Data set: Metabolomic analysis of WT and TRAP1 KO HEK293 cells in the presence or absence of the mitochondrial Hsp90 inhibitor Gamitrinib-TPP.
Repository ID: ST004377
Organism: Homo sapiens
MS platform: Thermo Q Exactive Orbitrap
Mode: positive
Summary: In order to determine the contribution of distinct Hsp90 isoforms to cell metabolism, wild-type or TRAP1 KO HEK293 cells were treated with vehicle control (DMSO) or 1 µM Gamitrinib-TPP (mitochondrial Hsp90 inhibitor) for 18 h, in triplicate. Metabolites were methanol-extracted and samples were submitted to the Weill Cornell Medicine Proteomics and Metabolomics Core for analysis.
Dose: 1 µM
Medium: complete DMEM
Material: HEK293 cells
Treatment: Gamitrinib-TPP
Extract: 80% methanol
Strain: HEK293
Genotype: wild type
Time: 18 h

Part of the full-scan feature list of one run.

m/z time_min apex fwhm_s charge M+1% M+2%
130.050 12.54 9.4e5 43 - - -
295.150 12.54 7.7e5 18 1 11 -
291.155 12.54 4.0e5 12 1 13 -
205.082 12.54 3.8e5 12 1 8 -
608.089 12.58 1.8e6 14 1 19 6
625.115 12.58 6.4e5 14 1 22 6
385.127 12.61 1.4e6 13 1 14 4
630.071 12.63 3.5e5 11 1 23 5
204.087 12.69 4.1e6 8 1 9 1
138.055 12.69 6.0e5 9 1 7 -
186.076 12.71 1.1e6 8 1 9 -
416.860 12.77 8.1e5 22 1 5 3
336.894 12.77 3.9e5 32 - - -
191.066 12.77 3.5e5 14 1 7 -
192.032 12.80 4.5e6 15 1 7 4
146.027 12.80 6.0e5 14 1 6 5
433.887 12.84 4.7e5 23 1 5 -
438.842 12.86 7.4e5 28 1 5 3
310.113 13.25 1.6e7 15 1 13 2
292.103 13.27 1.3e6 14 1 13 2
332.095 13.27 9.5e5 13 1 12 2
132.077 13.40 1.2e6 5 1 4 -
114.066 13.40 4.3e5 5 - - -
584.089 13.55 6.0e5 14 1 18 6
405.009 13.59 3.4e5 25 - - -
508.003 13.61 3.2e6 17 1 11 4
570.999 13.61 6.7e5 16 1 25 15
529.985 13.61 3.8e5 20 1 10 -
136.062 13.70 8.7e5 40 1 6 -
422.036 13.72 5.2e5 25 1 10 3
247.094 13.72 3.7e5 34 1 12 -
277.103 13.81 4.8e5 14 1 10 -
274.014 14.01 3.8e5 17 1 6 5
203.150 14.03 8.4e5 22 1 8 -
613.159 14.09 3.6e6 13 1 24 9
309.165 14.09 4.8e5 21 1 13 -
635.141 14.12 5.6e5 14 1 25 10
142.948 14.31 5.6e5 107 - - -
277.103 14.33 3.4e5 16 - - -
305.098 14.38 9.8e5 14 1 12 2
327.080 14.40 9.6e5 14 1 13 2
263.087 14.51 1.1e6 14 1 10 -
189.160 14.51 4.3e5 20 1 9 -
249.072 14.64 4.6e5 14 1 9 -
142.939 14.68 5.0e5 18 - - -
183.965 14.68 4.2e5 18 - - -
262.888 14.68 3.5e5 14 - - -
502.002 14.84 5.7e5 18 1 12 4
133.097 15.30 1.8e6 29 1 6 -
116.071 15.30 4.2e5 42 - - -
132.077 15.34 3.5e5 5 - - -
161.129 15.45 3.1e5 29 1 8 -
142.948 15.56 6.1e5 247 - - -
250.038 16.29 4.7e5 32 1 9 5
147.113 16.44 1.6e7 25 1 7 1
130.086 16.44 4.5e6 26 1 6 -
169.095 16.46 5.0e5 29 1 6 -
191.077 16.46 4.7e5 30 1 6 -
102.128 16.66 3.4e5 96 - - -
81.045 16.85 4.1e5 5 - - -
176.116 16.94 4.8e5 31 1 7 -
175.119 16.96 3.4e7 32 1 7 -
130.097 16.96 3.7e5 31 1 8 -
197.101 17.00 5.2e5 26 1 7 -
81.045 17.05 4.0e5 117 - - -
124.087 17.09 4.2e5 117 - - -
123.055 17.13 4.2e5 116 - - -
322.077 17.48 2.0e6 16 1 12 2
344.059 17.48 1.5e6 14 1 13 2
102.128 17.48 3.4e5 117 1 8 -
165.051 18.36 4.2e5 45 - - -
124.087 20.86 4.9e5 12 1 7 -
85.076 21.48 8.3e5 5 - - -
98.071 21.50 1.2e7 4 - - -
145.097 21.50 6.1e6 5 1 5 -
162.076 21.50 5.6e6 6 - - -
161.092 21.50 3.7e6 6 - - -
133.061 21.50 3.1e6 5 - - -
131.081 21.50 3.0e6 6 - - -
130.086 21.50 2.9e6 5 - - -
147.076 21.50 2.8e6 6 - - -
99.079 21.50 2.6e6 5 - - -
159.076 21.50 2.6e6 6 - - -
134.045 21.50 2.4e6 8 - - -
143.082 21.50 2.4e6 5 - - -
117.066 21.50 2.3e6 10 - - -
160.060 21.50 2.0e6 6 - - -
146.081 21.50 2.0e6 5 - - -
127.086 21.50 1.9e6 6 - - -
175.071 21.50 1.8e6 6 - - -
132.065 21.50 1.8e6 6 - - -
129.102 21.50 1.8e6 6 - - -
128.071 21.50 1.6e6 5 - - -
159.113 21.50 1.6e6 5 - - -
171.113 21.50 1.5e6 5 - - -
90.073 21.50 1.4e6 5 - - -
130.050 21.50 1.4e6 19 - - -
141.066 21.50 1.4e6 5 - - -
132.102 21.50 1.4e6 6 - - -
147.113 21.50 1.4e6 6 - - -
173.092 21.50 1.3e6 8 - - -
177.087 21.50 1.3e6 6 - - -
157.097 21.50 1.3e6 6 - - -
187.108 21.50 1.3e6 6 - - -
134.081 21.50 1.2e6 5 - - -
188.092 21.50 1.2e6 8 - - -
148.060 21.50 1.2e6 5 - - -
129.066 21.50 1.2e6 6 - - -
116.070 21.50 1.1e6 19 - - -
148.097 21.50 1.1e6 8 - - -
155.081 21.50 1.0e6 6 - - -
150.040 21.50 1.0e6 8 - - -
169.097 21.50 1.0e6 6 - - -
189.087 21.50 9.8e5 8 - - -
163.108 21.50 9.7e5 4 - - -
144.065 21.50 9.6e5 5 - - -
158.092 21.50 9.4e5 5 - - -
133.097 21.50 9.3e5 8 - - -
145.061 21.50 8.5e5 8 - - -
176.092 21.50 8.3e5 4 - - -
157.061 21.50 8.3e5 6 - - -
220.081 21.50 8.3e5 6 - - -
191.066 21.50 8.0e5 6 - - -
172.108 21.50 8.0e5 5 - - -
164.092 21.50 7.9e5 6 - - -
202.118 21.50 7.7e5 4 - - -
186.124 21.50 7.5e5 6 - - -
171.076 21.50 7.5e5 5 - - -
142.097 21.50 7.4e5 8 - - -
184.108 21.50 7.4e5 8 - - -
190.108 21.50 7.3e5 6 - - -
174.076 21.50 7.3e5 6 - - -
185.092 21.50 7.1e5 4 - - -
131.118 21.50 7.1e5 5 - - -
163.071 21.50 7.1e5 5 - - -
149.056 21.50 6.8e5 8 - - -
132.113 21.50 6.7e5 5 - - -
113.071 21.50 6.6e5 10 1 10 -
160.097 21.50 6.4e5 6 - - -
156.113 21.50 6.3e5 5 - - -
161.056 21.50 6.3e5 9 - - -
144.102 21.50 6.2e5 6 - - -
200.103 21.50 6.2e5 6 - - -
174.087 21.50 5.9e5 8 - - -
160.108 21.50 5.8e5 5 - - -
170.092 21.50 5.6e5 5 1 20 -
190.071 21.50 5.6e5 4 - - -
219.134 21.50 5.4e5 4 - - -
118.086 21.50 5.4e5 8 - - -
141.102 21.50 5.3e5 9 - - -
192.087 21.50 5.2e5 4 - - -
115.073 21.50 5.2e5 5 - - -
132.077 21.50 5.1e5 6 - - -
158.081 21.50 5.0e5 6 - - -
186.087 21.50 4.9e5 5 - - -
136.061 21.50 4.9e5 5 - - -
142.050 21.50 4.9e5 8 - - -
128.034 21.50 4.9e5 5 - - -
168.113 21.50 4.8e5 4 - - -
172.097 21.50 4.8e5 6 - - -
127.050 21.50 4.7e5 4 - - -
236.076 21.50 4.6e5 8 - - -
187.071 21.50 4.6e5 6 - - -
174.124 21.50 4.6e5 5 - - -
146.092 21.50 4.4e5 8 - - -
126.055 21.50 4.3e5 6 - - -
135.076 21.50 4.3e5 5 - - -
143.118 21.50 4.2e5 8 - - -
152.118 21.50 4.1e5 5 - - -
127.123 21.50 4.0e5 5 - - -
182.092 21.50 4.0e5 8 - - -
186.076 21.50 3.8e5 8 - - -
160.072 21.50 3.8e5 8 - - -
158.129 21.50 3.8e5 5 - - -
140.118 21.50 3.7e5 5 - - -
170.129 21.50 3.7e5 5 - - -
172.072 21.50 3.7e5 6 - - -
198.087 21.50 3.5e5 5 - - -
125.107 21.50 3.4e5 8 - - -
139.087 21.50 3.4e5 6 - - -
149.093 21.50 3.4e5 6 - - -
188.139 21.50 3.3e5 4 - - -
167.129 21.50 3.2e5 6 - - -
169.108 21.50 3.1e5 6 - - -
155.118 21.50 3.0e5 6 - - -
190.082 21.50 3.0e5 8 - - -
71.086 21.52 1.9e6 10 - - -
124.087 21.54 1.6e8 19 1 9 -
123.079 21.54 1.3e7 18 1 7 17
223.063 21.54 5.3e6 18 1 4 9
297.082 21.54 3.7e6 18 - - -
129.127 21.54 2.6e6 8 1 10 -
194.129 21.54 8.0e5 18 - - -
298.081 21.54 7.1e5 18 - - -
117.102 21.54 5.6e5 6 - - -
164.118 21.54 5.3e5 16 - - -
299.079 21.54 4.4e5 18 - - -
220.181 21.54 4.1e5 19 1 14 -
137.095 21.54 3.3e5 19 - - -
137.132 21.54 3.2e5 16 - - -
104.071 21.56 6.8e6 8 - - -
101.096 21.56 5.4e6 18 1 6 -
99.079 21.56 4.6e6 5 - - -
102.055 21.56 3.5e6 5 - - -
87.080 21.56 2.7e6 18 - - -
120.066 21.56 2.5e6 4 - - -
82.053 21.56 2.1e6 19 - - -
118.050 21.56 2.0e6 8 - - -
101.071 21.56 1.3e6 5 - - -
72.068 21.56 1.1e6 18 - - -
90.055 21.56 7.9e5 8 - - -
84.044 21.56 6.4e5 20 - - -
115.073 21.56 5.9e5 6 - - -
115.077 21.56 5.6e5 12 - - -
88.039 21.56 4.6e5 5 - - -
111.117 21.56 3.8e5 23 - - -
149.082 21.58 5.2e6 18 1 7 -
94.053 21.58 8.5e5 18 - - -
98.071 21.62 2.0e7 15 1 4 -
100.063 21.62 3.9e6 19 1 5 -
99.079 21.62 3.1e6 8 1 5 -
87.092 21.62 2.1e6 6 - - -
103.087 21.62 1.3e6 6 - - -
124.091 21.62 6.9e5 19 - - -
95.060 21.62 3.6e5 16 - - -
114.073 21.64 1.3e7 18 1 5 -
84.081 21.64 9.6e6 16 1 6 -
81.045 21.64 3.8e6 19 1 4 -
126.102 21.64 3.4e6 5 1 6 9
128.118 21.64 2.9e6 5 1 7 4
114.091 21.64 2.8e6 19 - - -
83.060 21.64 2.6e6 13 1 5 5
71.086 21.64 2.6e6 9 1 7 -
99.055 21.64 2.0e6 18 1 4 9
137.082 21.64 1.9e6 18 1 6 -
130.097 21.64 1.8e6 5 - - -
85.040 21.64 1.7e6 19 1 3 -
163.098 21.64 1.5e6 16 - - -
112.112 21.64 1.1e6 18 1 8 -
128.082 21.64 9.7e5 9 - - -
125.071 21.64 9.5e5 19 1 7 17
126.066 21.64 9.0e5 18 - - -
73.047 21.64 9.0e5 15 - - -
142.097 21.64 7.4e5 8 - - -
153.113 21.64 7.3e5 8 - - -
115.073 21.64 6.9e5 6 - - -
136.087 21.64 6.8e5 18 - - -
151.098 21.64 6.4e5 10 - - -
144.113 21.64 6.3e5 10 - - -
138.103 21.64 6.0e5 10 - - -
388.342 21.64 5.9e5 16 1 24 -
165.113 21.64 5.6e5 10 - - -
154.097 21.64 5.4e5 8 - - -
102.091 21.64 5.4e5 16 - - -
138.066 21.64 5.1e5 16 - - -
139.098 21.64 4.9e5 10 - - -
127.112 21.64 4.8e5 18 - - -
124.051 21.64 4.3e5 14 - - -
169.145 21.64 4.3e5 6 - - -
155.093 21.64 4.2e5 9 - - -
83.085 21.64 4.0e5 19 - - -
150.103 21.64 3.9e5 8 - - -
144.077 21.64 3.9e5 9 - - -
169.108 21.64 3.9e5 8 - - -
156.113 21.64 3.8e5 8 - - -
152.118 21.64 3.8e5 8 - - -
130.134 21.64 3.6e5 8 - - -
96.056 21.64 3.6e5 18 - - -
152.082 21.64 3.6e5 10 - - -
155.129 21.64 3.5e5 8 - - -
391.284 21.64 3.2e5 16 1 29 -
179.093 21.66 4.0e6 18 1 7 -
140.082 21.66 2.5e6 16 - - -
371.315 21.66 2.4e6 18 1 22 4
90.073 21.66 1.8e6 11 1 3 -
158.154 21.66 1.5e6 19 1 10 -
156.077 21.66 1.1e6 18 1 5 -
139.074 21.66 1.1e6 15 1 7 16
115.112 21.66 9.7e5 19 1 8 -
196.119 21.66 8.1e5 18 1 9 -
153.077 21.66 6.7e5 18 - - -
224.063 21.66 5.5e5 18 - - -
299.061 21.66 5.0e5 19 - - -
167.129 21.66 4.8e5 8 - - -
107.060 21.66 4.4e5 18 - - -
116.107 21.66 4.2e5 19 - - -
73.065 21.66 4.2e5 19 - - -
124.081 21.66 3.5e5 15 - - -
140.118 21.66 3.3e5 9 - - -
322.077 21.66 3.1e5 16 - - -
171.124 21.66 3.0e5 8 - - -
178.109 21.69 2.3e6 18 1 9 3
161.082 21.69 1.7e6 19 - - -
129.091 21.69 3.0e5 18 - - -
87.092 21.71 5.6e6 5 - - -
85.076 21.71 5.5e6 5 1 4 -
103.087 21.71 3.7e6 5 - - -
101.071 21.71 3.2e6 6 - - -
112.087 21.71 1.7e6 10 1 4 -
111.092 21.71 1.3e6 10 - - -
97.063 21.71 9.3e5 16 - - -
97.076 21.71 7.8e5 5 - - -
74.096 21.71 6.5e5 5 - - -
110.071 21.71 6.1e5 18 - - -
122.071 21.71 5.2e5 10 - - -
100.087 21.71 3.6e5 5 - - -
102.066 21.71 3.6e5 10 - - -
74.060 21.73 1.0e6 16 - - -
124.083 21.73 9.2e5 18 - - -
202.109 21.73 9.2e5 18 - - -
124.083 21.73 7.3e5 4 - - -
135.079 21.75 3.7e6 16 1 8 -
176.106 21.75 2.1e6 8 1 8 -
125.082 21.75 1.9e6 4 - - -
111.079 21.75 1.9e6 4 1 5 -
166.109 21.75 1.7e6 18 - - -
167.093 21.75 1.4e6 18 - - -
100.039 21.75 1.3e6 4 - - -
86.060 21.75 8.8e5 6 - - -
159.076 21.75 8.0e5 7 - - -
112.063 21.75 7.4e5 16 - - -
75.055 21.75 6.9e5 14 - - -
153.090 21.75 6.6e5 4 - - -
152.106 21.75 6.4e5 4 - - -
100.076 21.75 4.3e5 15 - - -
195.135 21.75 3.7e5 15 - - -
84.081 22.62 3.9e5 5 1 5 -
